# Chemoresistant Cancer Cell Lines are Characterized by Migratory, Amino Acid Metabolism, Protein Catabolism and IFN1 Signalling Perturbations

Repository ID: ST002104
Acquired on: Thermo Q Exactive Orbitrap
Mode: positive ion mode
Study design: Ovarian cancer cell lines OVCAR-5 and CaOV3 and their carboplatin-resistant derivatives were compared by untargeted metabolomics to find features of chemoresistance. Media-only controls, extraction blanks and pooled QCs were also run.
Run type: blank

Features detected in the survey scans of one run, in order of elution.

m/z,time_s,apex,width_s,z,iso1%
120.9822,624,5.0e5,5,-,-
239.1388,624,4.5e5,5,-,-
277.2296,627,6.8e5,30,-,-
209.1651,627,6.5e5,60,-,-
145.0110,627,5.9e5,8,-,-
242.7924,627,4.6e5,7,-,-
233.9389,628,9.0e5,20,-,-
213.1232,628,6.5e5,74,-,-
233.9526,628,5.5e5,6,-,-
212.1282,628,4.9e5,5,-,-
277.1996,628,3.9e5,5,-,-
113.0708,628,3.8e5,12,-,-
106.9570,629,4.7e5,7,-,-
130.0497,629,4.5e5,12,-,-
246.8762,630,1.3e6,73,-,-
193.1424,630,5.4e5,8,-,-
137.0711,630,4.8e5,11,-,-
175.1194,630,4.3e5,12,-,-
287.8142,632,3.8e5,11,-,-
240.7939,632,3.3e5,11,-,-
150.1125,633,5.6e5,8,-,-
147.0040,634,8.7e5,15,-,-
233.8735,634,5.7e5,6,-,-
126.1026,634,5.5e5,36,-,-
212.0596,635,5.9e5,8,-,-
250.1184,635,4.8e5,7,-,-
116.0708,636,5.0e5,13,-,-
92.0585,636,4.3e5,21,-,-
194.8940,638,4.2e5,15,-,-
151.0966,640,4.8e5,11,-,-
227.1874,642,6.4e5,16,-,-
340.2169,644,6.6e5,10,-,-
145.8679,644,4.9e5,7,-,-
85.0638,644,2.7e5,13,-,-
147.0052,645,7.5e5,10,-,-
120.1019,645,6.0e5,25,-,-
224.9142,645,4.5e5,13,-,-
120.9822,646,6.3e5,33,-,-
130.0496,646,4.2e5,14,-,-
272.2331,647,9.7e5,64,-,-
221.0346,647,5.8e5,14,-,-
123.9549,648,9.8e5,14,-,-
424.7416,648,7.6e5,31,-,-
356.2791,648,7.5e5,81,-,-
209.9147,648,5.0e5,19,-,-
153.8593,648,7.3e5,46,-,-
300.2037,648,7.2e5,11,-,-
348.7731,648,5.0e5,13,-,-
150.1124,649,7.4e5,10,-,-
100.1120,649,7.0e5,90,-,-
88.0756,649,6.4e5,35,-,-
190.1075,650,3.9e5,23,-,-
89.0709,650,3.6e5,14,-,-
144.1032,652,9.7e5,9,-,-
128.0708,652,7.0e5,8,-,-
171.1488,653,4.7e5,5,-,-
332.1219,654,5.9e5,12,-,-
114.0914,654,5.5e5,25,-,-
242.7920,654,5.3e5,28,-,-
166.9803,655,8.9e5,50,-,-
340.2169,655,7.2e5,10,-,-
374.7489,655,6.9e5,8,-,-
133.9597,656,5.3e5,32,-,-
212.1285,657,8.2e5,6,-,-
239.1274,657,5.5e5,9,-,-
212.0679,658,4.9e5,6,-,-
92.0583,658,4.0e5,30,-,-
326.8287,658,3.3e5,8,-,-
472.3771,659,8.6e5,57,-,-
245.1859,659,6.6e5,31,-,-
335.8091,660,6.3e5,19,-,-
130.0497,662,4.7e5,6,-,-
391.2839,663,7.3e5,42,-,-
229.1813,663,7.0e5,81,-,-
126.1027,664,6.2e5,8,-,-
151.0967,665,3.7e5,8,-,-
212.0611,666,4.5e5,11,-,-
331.2540,667,9.4e5,38,-,-
146.9348,667,7.7e5,16,-,-
137.0711,667,4.9e5,17,-,-
300.2043,668,1.0e6,11,-,-
232.1907,668,5.5e5,35,-,-
209.9147,668,5.3e5,15,-,-
184.0734,668,5.3e5,23,-,-
147.0258,669,7.4e5,119,-,-
226.8882,669,3.7e5,12,-,-
326.8286,669,3.5e5,9,-,-
150.1123,670,7.1e5,34,-,-
249.1847,671,6.8e5,26,-,-
146.1651,671,6.8e5,47,-,-
224.9142,671,5.5e5,8,-,-
146.9640,672,1.2e6,14,-,-
212.0677,672,8.4e5,15,-,-
233.9540,672,6.5e5,15,-,-
412.7820,672,4.8e5,8,-,-
413.2882,673,1.0e6,26,-,-
236.0727,673,8.3e5,101,-,-
190.1076,673,4.2e5,9,-,-
239.1390,675,5.8e5,23,-,-
211.9130,675,5.5e5,18,-,-
423.1831,676,4.7e5,8,-,-
137.0711,676,4.6e5,6,-,-
138.0548,677,4.5e5,8,-,-
289.0968,677,4.3e5,9,-,-
212.0135,677,4.3e5,15,-,-
145.9939,677,4.1e5,7,-,-
126.1026,678,5.1e5,16,-,-
600.4048,678,4.5e5,6,-,-
212.0563,678,9.4e5,5,-,-
212.1286,678,9.2e5,17,-,-
340.2168,678,7.2e5,11,-,-
279.1589,678,6.8e5,47,-,-
235.9516,678,5.5e5,12,-,-
133.0647,678,4.7e5,5,-,-
332.1215,679,6.4e5,10,-,-
116.0708,679,4.8e5,5,-,-
331.7555,680,5.9e5,5,-,-
212.0327,680,4.7e5,29,-,-
114.0914,683,4.0e5,8,-,-
120.0654,684,6.3e5,55,-,-
147.0762,684,5.7e5,32,-,-
351.7518,685,9.1e5,31,-,-
335.8089,685,6.2e5,19,-,-
113.0708,685,5.2e5,10,-,-
326.8286,685,4.0e5,10,-,-
445.1650,686,1.2e6,77,-,-
375.2389,686,6.5e5,23,-,-
326.8635,686,5.8e5,11,-,-
133.0644,686,3.1e5,7,-,-
277.2293,688,7.1e5,19,-,-
209.1649,689,6.3e5,6,-,-
128.0706,689,4.4e5,12,-,-
472.3767,690,7.1e5,24,-,-
211.9128,694,4.7e5,7,-,-
217.1070,694,3.4e5,5,-,-
212.0781,695,7.6e5,9,-,-
249.1847,695,6.2e5,29,-,-
227.1874,695,5.7e5,13,-,-
226.8883,696,6.6e5,26,-,-
239.1388,697,5.9e5,8,-,-
245.1860,698,7.3e5,29,-,-
462.3510,698,7.6e5,23,-,-
209.9146,698,5.9e5,9,-,-
144.9274,698,4.8e5,18,-,-
150.1124,698,4.5e5,7,-,-
422.7441,699,8.2e5,49,-,-
498.4014,699,8.0e5,19,-,-
209.1649,699,7.9e5,67,-,-
340.2167,699,7.0e5,16,-,-
172.1162,699,5.8e5,9,-,-
213.1230,701,7.8e5,36,-,-
130.0496,701,5.2e5,22,-,-
424.7416,702,7.0e5,30,-,-
100.1120,702,6.5e5,70,-,-
322.8671,702,6.0e5,16,-,-
151.0967,702,4.3e5,10,-,-
215.0942,703,7.1e5,59,-,-
335.8091,703,5.0e5,6,-,-
256.0588,704,9.6e5,78,-,-
118.0824,705,5.4e5,6,-,-
212.0125,705,4.4e5,17,-,-
374.7493,705,4.1e5,17,-,-
113.0902,705,3.7e5,8,-,-
222.1122,707,5.8e5,36,-,-
139.0180,707,3.2e5,7,-,-
114.0914,708,3.8e5,22,-,-
413.2883,709,8.6e5,17,-,-
212.0327,709,3.9e5,8,-,-
223.0962,709,3.7e5,14,-,-
211.9128,710,5.0e5,9,-,-
250.1185,710,3.6e5,7,-,-
116.0707,712,3.1e5,9,-,-
212.0740,713,1.2e6,109,-,-
212.0781,713,1.1e6,9,-,-
172.1163,713,6.2e5,9,-,-
506.7085,713,5.8e5,7,-,-
105.9488,713,5.2e5,9,-,-
343.3052,713,4.7e5,5,-,-
151.0968,713,3.9e5,8,-,-
147.0034,715,1.0e6,38,-,-
212.0607,715,6.7e5,7,-,-
212.1759,715,5.5e5,20,-,-
308.0910,716,1.1e6,59,-,-
125.9534,716,8.2e5,15,-,-
227.1873,716,6.9e5,18,-,-
235.8697,716,4.9e5,6,-,-
90.0913,717,7.6e5,70,-,-
134.1367,717,7.0e5,14,-,-
146.9645,717,6.9e5,7,-,-
212.0577,718,6.8e5,8,-,-
342.2654,718,4.9e5,10,-,-
424.7418,719,6.4e5,63,-,-
600.4048,719,5.5e5,36,-,-
239.1272,719,4.0e5,7,-,-
225.1314,719,1.0e6,25,-,-
340.2169,719,7.6e5,7,-,-
416.7794,719,7.2e5,35,-,-
506.7085,719,7.0e5,26,-,-
171.1489,720,5.1e5,25,-,-
349.7662,721,7.1e5,25,-,-
